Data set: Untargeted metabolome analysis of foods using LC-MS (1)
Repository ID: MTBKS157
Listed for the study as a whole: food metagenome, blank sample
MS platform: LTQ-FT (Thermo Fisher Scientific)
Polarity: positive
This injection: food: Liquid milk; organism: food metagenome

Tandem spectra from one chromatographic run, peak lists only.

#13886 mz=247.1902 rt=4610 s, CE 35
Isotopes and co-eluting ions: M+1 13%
229.1497 100

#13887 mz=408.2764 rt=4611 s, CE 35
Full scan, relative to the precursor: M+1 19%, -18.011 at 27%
146.9372 20
175.1653 10
204.9016 7
207.0663 10
215.1191 14
222.9788 10
245.1156 7
245.9051 9
260.3284 10
265.2779 22
284.0292 4
285.3008 7
286.8984 14
295.3163 6
301.2268 6
302.3196 12
316.1851 8
323.3446 68
337.1710 7
356.0880 14
359.1891 47
362.2785 8
367.4125 5
372.9160 58
385.1905 12
386.2130 14
390.0680 100
391.0559 39

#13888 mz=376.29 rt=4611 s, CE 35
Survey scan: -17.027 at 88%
139.1118 18
140.9616 5
175.0226 9
183.1474 4
186.9050 7
191.9266 11
212.9104 6
243.2874 12
255.0011 4
259.1092 12
265.1618 10
297.2383 8
300.0090 8
301.0683 10
307.0261 4
308.0189 32
311.2934 10
313.2937 36
320.1489 18
327.1978 34
335.0474 30
341.3546 100
344.2650 23
345.2030 12
358.0200 42
359.1116 80
360.0177 12
367.4118 4

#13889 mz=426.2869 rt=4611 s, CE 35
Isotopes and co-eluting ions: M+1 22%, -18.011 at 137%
120.9062 7
133.0617 4
139.9383 10
147.0316 5
183.0449 4
186.9066 7
209.2504 8
239.0953 17
242.0801 12
253.2274 3
255.1238 4
281.1481 27
291.1588 18
303.1310 28
305.2257 18
339.1674 10
357.3153 6
367.7538 3
380.8485 10
384.9699 23
388.2832 10
407.9735 100
408.9206 63
417.3622 15

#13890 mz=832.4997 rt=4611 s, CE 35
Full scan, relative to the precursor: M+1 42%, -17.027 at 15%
269.1799 12
309.1461 27
313.1793 16
400.6578 10
447.3298 11
463.2695 23
489.2947 15
498.3342 7
535.1196 21
585.4670 7
623.4601 3
661.6745 6
711.7542 7
797.5500 9
815.1608 100
815.7750 13

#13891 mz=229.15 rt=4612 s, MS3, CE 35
66.8849 3
71.1233 7
81.0635 15
83.0069 4
85.1306 6
87.0626 3
88.9995 7
89.9698 7
94.9988 32
102.9922 7
137.1870 5
154.9610 100
173.1711 65

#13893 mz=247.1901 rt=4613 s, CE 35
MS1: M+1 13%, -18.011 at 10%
229.2202 100

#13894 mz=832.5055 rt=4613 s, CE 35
250.8865 6
264.9793 16
297.2183 4
312.9910 14
387.1533 8
401.2732 8
403.1311 37
429.2065 3
533.2804 7
539.0942 5
623.4694 9
664.7831 6
753.5065 13
814.1111 5
814.9860 67
815.6071 100

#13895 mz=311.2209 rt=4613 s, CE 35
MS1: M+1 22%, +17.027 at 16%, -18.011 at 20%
96.9348 6
114.9604 2
124.8946 4
151.1094 6
180.9080 2
182.9580 7
196.9685 5
210.9500 4
252.9991 7
257.2144 5
263.1995 3
293.2532 100

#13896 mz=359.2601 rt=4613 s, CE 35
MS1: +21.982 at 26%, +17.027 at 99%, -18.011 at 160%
132.9133 4
210.8785 3
257.0326 4
310.2158 3
323.0004 6
327.6792 3
341.2641 100

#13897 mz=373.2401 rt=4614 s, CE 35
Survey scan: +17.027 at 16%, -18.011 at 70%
132.9650 6
147.1175 5
149.1335 8
160.9961 12
168.9941 6
173.0673 6
211.2300 5
212.9248 5
215.1124 9
217.0982 5
226.9982 5
235.8499 4
241.8621 7
253.1083 5
255.3158 6
256.2475 7
265.1434 22
270.8414 9
281.0596 37
283.1804 5
299.2405 12
327.2955 12
331.9018 9
335.1818 5
337.2869 18
341.2124 5
353.6863 4
355.1585 100

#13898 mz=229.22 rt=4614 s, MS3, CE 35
71.0345 2
80.9374 27
85.0203 5
89.2759 3
95.0134 28
103.1045 4
117.0145 4
130.9088 3
133.0603 5
136.9896 23
155.0033 100
173.1055 61
189.5768 2
201.2934 3

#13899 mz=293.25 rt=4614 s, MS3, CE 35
109.0290 6
110.9159 11
118.8552 8
127.0604 8
137.0361 5
139.2338 15
140.9734 10
145.0255 3
149.0882 7
159.1422 10
163.1040 9
165.0977 8
171.1143 7
172.9660 6
193.2592 5
194.8432 7
207.1903 4
209.4572 7
213.2440 23
215.3171 10
217.1377 6
233.2118 8
235.1807 30
245.0248 4
247.1894 9
257.2768 21
265.2972 6
275.1589 100

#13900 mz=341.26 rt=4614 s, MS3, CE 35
119.0647 12
135.0815 5
172.9925 7
176.8519 17
215.1508 11
233.1829 20
249.3259 13
251.4869 11
269.1443 9
285.1178 4
298.9764 7
323.3742 100

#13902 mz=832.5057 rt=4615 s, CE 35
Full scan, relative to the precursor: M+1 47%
269.2954 10
312.7414 6
313.3852 6
383.2761 7
401.4510 5
445.1830 8
541.2941 4
579.5552 8
684.3032 2
709.4767 5
771.1596 4
815.4008 100

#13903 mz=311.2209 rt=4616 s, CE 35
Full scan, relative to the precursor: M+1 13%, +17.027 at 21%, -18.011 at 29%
211.2043 4
213.1406 3
225.1835 2
229.2030 3
253.0885 11
265.2708 3
275.1849 16
293.2382 100

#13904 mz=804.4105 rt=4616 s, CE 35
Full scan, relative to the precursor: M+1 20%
540.2788 8
540.8875 6
558.3776 100
588.3947 13
624.6013 6
750.2911 20
768.5759 19
786.3794 18

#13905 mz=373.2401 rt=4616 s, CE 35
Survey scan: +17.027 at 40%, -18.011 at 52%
116.8765 4
155.0890 7
187.1137 7
193.0864 5
197.1516 6
201.0270 2
236.2524 3
255.3202 7
257.1492 9
259.2205 5
265.2601 7
274.1058 4
279.2363 19
283.2722 3
286.9612 2
297.1881 5
298.9056 4
309.2281 3
324.7468 4
337.2474 12
342.2347 3
346.0822 2
351.7179 7
355.1512 100
355.9243 6
363.9696 6

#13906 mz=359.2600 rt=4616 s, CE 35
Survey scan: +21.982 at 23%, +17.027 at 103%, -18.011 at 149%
107.0944 3
251.3150 10
265.2017 4
283.9398 6
300.9112 4
312.3353 3
323.3510 3
341.2920 100

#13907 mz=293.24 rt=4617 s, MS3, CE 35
95.2530 2
96.6981 11
111.1218 4
121.3041 6
155.0849 3
161.0228 3
175.2758 5
177.2742 4
183.0889 6
185.2519 7
197.4063 13
211.0247 9
220.8702 4
229.2842 4
233.1111 7
235.1951 11
239.4250 4
247.6064 17
249.4306 5
251.0036 8
275.2820 100

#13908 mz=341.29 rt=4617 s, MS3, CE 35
135.0105 37
162.2988 27
173.1972 47
191.2754 26
233.0616 49
234.7319 29
247.1352 100
247.8608 83
251.2908 40
255.1683 32
257.2449 18
304.8703 20
313.5854 40
323.4296 64

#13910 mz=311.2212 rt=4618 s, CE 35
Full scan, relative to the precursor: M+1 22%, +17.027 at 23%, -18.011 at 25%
155.0847 4
156.9483 2
163.0793 4
183.0571 3
197.0424 5
199.1509 2
225.2734 3
253.0811 2
264.9705 3
274.9709 12
293.1829 100

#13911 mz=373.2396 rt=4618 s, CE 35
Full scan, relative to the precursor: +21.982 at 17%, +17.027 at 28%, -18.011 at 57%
132.8799 5
135.9689 5
145.1892 6
151.0201 5
172.8180 6
187.1483 5
201.0896 6
213.1288 3
214.8881 13
216.9579 3
223.2438 8
228.9630 4
241.3011 6
243.0744 3
249.2862 5
266.3154 8
267.2863 11
269.1824 5
279.2546 20
281.1885 6
297.3042 4
299.1678 5
300.8281 3
317.0853 10
331.4079 3
337.0910 12
355.2358 100
356.0826 6

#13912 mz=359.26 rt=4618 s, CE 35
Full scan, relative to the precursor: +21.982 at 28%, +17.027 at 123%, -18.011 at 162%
190.9351 3
236.0927 5
251.2916 14
265.2850 4
323.1588 4
341.3260 100

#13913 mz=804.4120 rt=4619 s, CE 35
339.3354 4
386.3671 4
480.4361 3
523.4341 4
540.4924 20
558.4124 100
570.6729 4
576.6378 4
588.4754 36
606.3636 16
624.2597 4
725.3784 4
750.2753 5
768.3745 43
786.2984 48
787.7863 3

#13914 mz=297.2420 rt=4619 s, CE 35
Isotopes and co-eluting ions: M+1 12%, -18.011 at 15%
150.9833 2
197.1571 4
209.2163 3
211.0617 2
221.0149 3
237.1015 3
243.1579 3
248.9994 2
251.1200 2
261.2766 6
279.2461 100

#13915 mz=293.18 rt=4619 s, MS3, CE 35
95.0691 10
109.0546 5
110.8596 5
116.0053 7
122.9691 2
135.1177 2
151.2391 3
171.0792 3
173.0656 4
183.3633 5
187.2458 6
188.8976 7
199.1086 9
206.9875 3
209.3296 7
219.2289 3
235.3362 15
251.3432 12
265.3734 3
275.2515 100

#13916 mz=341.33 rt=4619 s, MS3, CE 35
109.0679 5
136.5452 4
144.9841 48
146.8972 15
149.0787 17
157.0934 4
158.7426 5
161.1762 32
173.1187 24
205.0195 4
233.2817 26
247.4850 23
250.7955 18
259.2521 13
270.9768 5
283.0865 8
323.3360 100

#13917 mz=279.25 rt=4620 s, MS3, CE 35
93.1304 39
95.0548 16
104.8733 27
134.9871 19
137.1139 13
139.2815 10
140.9641 13
146.9198 10
151.1577 37
152.9133 9
155.3098 13
165.3081 20
171.1561 15
179.1869 5
183.2779 19
189.0016 30
191.2157 20
195.1347 15
203.2891 54
213.8046 10
221.2917 34
222.9362 6
233.2162 36
234.4841 23
237.0618 46
243.5206 6
261.1712 100
269.2537 20

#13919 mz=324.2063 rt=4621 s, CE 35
212.1278 4
268.1823 100

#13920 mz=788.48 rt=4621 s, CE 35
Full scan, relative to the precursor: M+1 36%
264.8716 6
269.1633 9
312.3123 3
339.2688 5
358.9364 3
441.2810 3
492.5662 7
506.5225 4
527.3239 3
560.3784 3
579.6457 3
646.1699 4
757.3868 5
770.3337 14
771.3503 100

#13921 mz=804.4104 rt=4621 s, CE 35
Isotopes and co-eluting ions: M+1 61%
353.9544 5
385.0241 3
403.1876 3
480.5289 4
538.4973 3
540.6058 43
558.3458 95
587.9244 12
588.5443 27
606.4655 21
624.0108 8
642.5682 5
655.3051 5
699.1319 16
702.1297 3
708.0338 6
723.4315 4
750.2170 17
768.1572 46
768.9031 5
786.1822 100
787.3485 9

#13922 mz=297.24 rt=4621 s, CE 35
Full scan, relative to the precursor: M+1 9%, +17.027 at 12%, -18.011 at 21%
196.9927 4
211.1871 3
221.2540 4
239.1733 9
253.2218 2
279.1112 100

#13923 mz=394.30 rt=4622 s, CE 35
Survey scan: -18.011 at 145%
148.9461 21
150.8109 7
161.0231 5
237.1303 27
267.3067 9
270.9665 7
284.2228 8
338.0541 20
341.3695 8
350.1985 7
358.9575 10
363.1452 21
370.2215 24
377.4516 100

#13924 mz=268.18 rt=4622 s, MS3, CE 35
184.1354 8
212.0452 100
252.2297 7
252.8967 3

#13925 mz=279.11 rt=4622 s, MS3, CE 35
108.9672 13
112.8899 12
134.8201 41
137.1515 27
163.2767 9
169.0192 31
174.9982 14
187.2070 76
219.3073 66
221.2640 57
233.1839 56
243.2229 100
261.1859 76

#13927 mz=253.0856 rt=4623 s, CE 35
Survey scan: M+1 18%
103.0253 18
108.9186 10
111.0260 12
136.9039 16
141.1318 25
146.9678 5
151.0060 100
155.0959 12
163.0900 9
168.1516 7
169.0297 23
173.1742 5
177.1242 26
199.0462 4
210.1794 11
211.2701 12
225.0695 15
238.1427 20

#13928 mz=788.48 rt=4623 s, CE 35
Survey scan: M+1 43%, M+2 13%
269.1290 9
383.3506 5
385.2206 18
440.8130 10
489.0323 21
541.0440 9
727.1269 19
770.3521 17
771.2426 100

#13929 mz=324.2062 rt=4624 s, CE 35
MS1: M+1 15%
212.0864 3
268.2247 100

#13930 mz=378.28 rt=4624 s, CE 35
113.0668 7
123.0947 14
127.0347 14
134.9103 7
136.9276 22
140.9289 12
165.0284 9
181.0552 17
185.1127 7
207.0995 6
222.1617 6
235.2715 8
248.2775 6
254.8690 9
259.2485 10
289.0870 5
306.1509 7
316.2477 14
320.0698 9
324.9788 9
329.1842 9
333.1268 8
335.8828 7
337.1310 17
343.2311 8
360.2654 100
361.1078 87
368.8547 12

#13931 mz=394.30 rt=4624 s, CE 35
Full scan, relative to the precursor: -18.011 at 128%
171.8986 32
204.9658 13
213.1150 20
230.7932 24
239.2278 24
245.0630 17
247.1622 19
270.7710 16
323.2404 14
348.2744 51
352.9069 22
358.7650 48
363.4088 11
366.6559 36
369.0742 84
372.6830 36
376.0723 46
377.1137 100
384.6659 17

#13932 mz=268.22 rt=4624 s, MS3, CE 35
212.0621 100
252.1992 6

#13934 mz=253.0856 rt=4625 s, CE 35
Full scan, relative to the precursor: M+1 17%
106.9637 2
109.0838 3
120.9835 3
122.9339 6
126.8682 3
129.0502 6
150.9635 100
152.0779 11
178.9084 6
185.1474 2
195.0504 8
207.1312 5
211.2311 2
216.0624 5
217.1937 12
225.0713 28
235.1349 26
238.0749 6
251.1669 4

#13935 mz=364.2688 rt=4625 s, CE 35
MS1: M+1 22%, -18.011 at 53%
112.9741 8
121.0247 17
141.0343 20
149.0004 10
150.9939 15
155.1797 4
159.2092 5
177.1124 22
179.1241 7
183.0591 26
215.7969 6
222.9971 5
225.1261 4
238.2633 5
259.2361 6
294.1555 16
305.1580 60
322.8654 10
333.1575 8
346.0305 71
347.1392 100

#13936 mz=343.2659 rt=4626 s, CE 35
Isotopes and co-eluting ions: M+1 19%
307.2501 4
325.3661 100

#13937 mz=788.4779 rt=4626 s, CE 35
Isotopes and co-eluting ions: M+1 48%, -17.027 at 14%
251.1417 5
269.2489 4
299.2200 8
309.0655 8
311.1763 7
333.3908 2
353.3409 2
355.2807 4
385.0490 3
397.1567 11
470.7440 4
485.4377 4
507.2567 4
551.5002 3
621.1738 4
667.0280 11
675.2580 4
683.6631 5
706.0138 2
726.9903 7
770.5078 12
771.2446 100
771.8784 8

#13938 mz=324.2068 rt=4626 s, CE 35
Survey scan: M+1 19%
212.1120 2
268.1957 100

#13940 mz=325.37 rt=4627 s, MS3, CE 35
94.9451 5
109.0457 6
118.8596 3
122.9595 4
128.7674 14
131.0399 5
137.0189 13
142.9348 4
144.9886 3
149.3533 3
150.9678 5
157.0740 5
158.9425 3
168.9300 7
181.0369 4
183.1101 14
184.9827 3
197.1637 7
201.2435 3
211.1204 5
213.0160 6
225.1789 8
247.2738 44
249.2822 5
251.2918 10
283.3117 6
289.1699 5
307.2264 100

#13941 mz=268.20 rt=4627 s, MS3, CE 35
184.2253 3
212.0525 100
252.1592 11

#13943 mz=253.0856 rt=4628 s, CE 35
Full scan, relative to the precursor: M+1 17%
94.9629 2
126.9715 16
130.1159 2
140.8873 13
151.0097 100
152.0939 7
155.1206 2
157.0005 8
165.1702 4
167.1154 14
171.0606 7
177.0101 13
191.2351 13
197.0582 20
211.0582 15
217.0885 24
223.1235 11
225.2090 79
232.1434 19
235.0759 88
238.1584 14

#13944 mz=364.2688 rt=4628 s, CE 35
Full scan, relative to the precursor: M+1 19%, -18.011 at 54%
106.9612 5
109.1143 9
110.8438 5
123.0707 6
147.0325 7
157.1133 4
165.0650 3
170.9461 10
173.1421 12
179.0644 4
183.0619 10
185.0377 7
191.0496 11
194.9568 4
206.9567 7
212.0318 5
219.1773 6
235.1290 7
259.2561 13
305.2363 10
311.8794 4
314.7501 4
323.0854 6
327.3148 4
328.7863 23
343.3971 7
346.0953 100
347.1496 60
